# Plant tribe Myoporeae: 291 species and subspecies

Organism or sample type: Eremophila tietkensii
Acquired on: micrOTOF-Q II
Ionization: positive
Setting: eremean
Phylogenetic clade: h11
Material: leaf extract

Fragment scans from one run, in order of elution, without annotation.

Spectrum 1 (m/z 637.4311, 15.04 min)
[301.218 100]
[255.210 47]
[143.085 45]
[302.218 33]
[189.086 31]
[245.152 30]
[199.151 22]
[173.131 22]
[109.099 22]
[283.203 20]
[137.129 16]
[203.104 15]
[219.134 13]
[319.222 13]
[233.157 12]
[123.117 11]
[256.213 11]
[165.122 11]
[205.121 11]
[149.060 10]
[187.146 9]
[151.151 9]
[157.103 9]
[179.108 9]
[185.131 9]
[159.114 9]
[133.100 8]
[265.188 8]

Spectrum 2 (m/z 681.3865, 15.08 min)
[315.193 100]
[331.190 98]
[313.180 80]
[663.396 44]
[333.209 38]
[297.190 34]
[287.201 29]
[316.197 27]
[664.394 26]
[646.390 20]
[332.186 19]
[645.382 18]
[257.119 18]
[269.192 16]
[349.200 15]
[350.227 13]
[334.210 12]
[314.186 12]
[231.132 12]
[203.069 11]
[288.198 10]
[665.373 10]
[259.130 9]
[295.168 8]
[647.382 8]
[298.183 8]
[296.164 7]
[176.075 7]

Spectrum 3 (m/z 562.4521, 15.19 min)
[562.459 100]
[545.502 3]
[545.458 3]
[544.447 3]
[195.125 3]

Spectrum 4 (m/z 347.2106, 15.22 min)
[297.183 100]
[69.070 68]
[129.069 67]
[117.070 63]
[185.131 59]
[161.057 47]
[241.193 45]
[109.102 40]
[149.061 39]
[131.085 39]
[159.115 38]
[95.085 37]
[175.078 33]
[91.055 31]
[81.069 30]
[241.120 29]
[163.073 29]
[187.076 27]
[135.042 26]
[145.101 26]
[105.068 26]
[143.084 26]
[123.116 22]
[287.202 21]
[217.116 21]
[83.084 20]
[173.129 20]
[189.086 18]

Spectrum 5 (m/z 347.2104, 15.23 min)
[297.184 100]
[69.069 72]
[117.070 69]
[129.070 46]
[185.131 44]
[159.116 42]
[131.085 39]
[149.060 34]
[95.085 30]
[135.043 29]
[161.059 28]
[241.194 28]
[145.100 27]
[91.055 26]
[109.100 26]
[105.069 26]
[175.075 26]
[81.070 25]
[241.122 24]
[163.074 23]
[143.085 23]
[298.186 22]
[329.210 20]
[83.085 19]
[187.075 18]
[171.115 18]
[269.190 16]
[203.105 15]

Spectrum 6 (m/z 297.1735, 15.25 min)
[241.122 100]
[226.133 90]
[91.052 84]
[143.085 79]
[183.113 71]
[170.071 66]
[131.086 58]
[121.096 57]
[169.100 55]
[105.072 54]
[107.086 54]
[145.066 54]
[242.125 51]
[184.120 47]
[199.149 46]
[131.052 44]
[156.090 44]
[209.124 43]
[198.138 43]
[241.176 43]
[142.078 40]
[157.054 40]
[201.086 37]
[162.139 36]
[129.065 35]
[211.143 35]
[149.067 34]
[147.121 33]

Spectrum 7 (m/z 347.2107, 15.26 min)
[297.184 100]
[69.069 71]
[117.070 65]
[129.069 54]
[185.131 43]
[161.059 41]
[131.085 40]
[159.117 36]
[109.100 34]
[241.195 33]
[91.054 33]
[149.059 31]
[175.075 30]
[135.045 30]
[163.075 27]
[95.085 26]
[145.100 26]
[81.069 24]
[187.075 24]
[143.085 22]
[298.186 21]
[241.121 20]
[189.091 18]
[105.070 17]
[83.084 17]
[171.117 15]
[329.212 15]
[269.188 14]

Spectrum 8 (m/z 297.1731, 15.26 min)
[241.124 100]
[226.136 51]
[143.082 49]
[187.075 47]
[105.067 41]
[131.086 35]
[129.072 34]
[145.101 33]
[183.119 31]
[215.104 31]
[198.145 31]
[169.063 30]
[227.142 30]
[201.093 29]
[107.085 29]
[199.142 27]
[81.070 26]
[117.069 26]
[242.127 26]
[157.100 24]
[170.096 24]
[185.096 23]
[121.101 21]
[115.052 20]
[230.129 19]
[240.115 19]
[149.059 19]
[169.092 19]

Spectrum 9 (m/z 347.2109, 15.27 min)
[297.184 100]
[117.069 73]
[69.069 66]
[129.069 58]
[185.131 47]
[161.059 40]
[159.117 39]
[131.085 39]
[149.059 38]
[241.194 34]
[175.075 32]
[91.054 31]
[109.101 29]
[95.085 28]
[81.069 28]
[145.101 28]
[135.043 28]
[143.085 27]
[163.074 25]
[298.188 23]
[187.075 21]
[241.122 21]
[105.069 19]
[83.085 17]
[329.209 17]
[189.089 17]
[171.116 17]
[203.105 16]

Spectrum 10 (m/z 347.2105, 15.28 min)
[297.184 100]
[117.070 70]
[69.069 66]
[129.069 50]
[185.132 45]
[131.085 37]
[159.116 35]
[149.060 34]
[161.059 33]
[241.194 33]
[91.054 33]
[109.101 31]
[175.075 27]
[95.085 27]
[145.101 27]
[135.044 26]
[143.084 24]
[163.074 22]
[187.075 22]
[81.069 22]
[298.188 21]
[241.122 20]
[329.211 18]
[83.085 17]
[189.090 16]
[105.069 16]
[171.116 13]
[269.189 13]

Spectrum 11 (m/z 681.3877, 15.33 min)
[331.190 100]
[315.191 71]
[663.385 55]
[313.180 52]
[645.368 41]
[287.206 35]
[297.185 33]
[664.399 26]
[332.189 24]
[646.372 21]
[314.179 20]
[316.190 18]
[333.212 17]
[285.185 14]
[665.380 13]
[349.199 11]
[257.121 9]
[175.072 9]
[664.475 9]
[239.187 8]
[269.189 8]
[665.496 8]
[231.137 8]
[185.133 7]
[241.201 7]
[205.129 7]
[298.203 6]
[129.071 6]

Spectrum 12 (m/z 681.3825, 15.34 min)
[331.190 100]
[315.195 93]
[663.392 71]
[313.177 51]
[664.382 42]
[645.379 36]
[297.185 35]
[287.197 26]
[314.177 23]
[316.203 20]
[333.214 16]
[332.190 15]
[257.117 14]
[349.203 13]
[175.073 13]
[646.370 12]
[241.194 11]
[285.179 10]
[277.147 10]
[189.090 9]
[243.128 9]
[298.186 9]
[317.225 8]
[646.455 7]
[239.178 7]
[231.129 6]
[258.127 6]
[191.108 6]
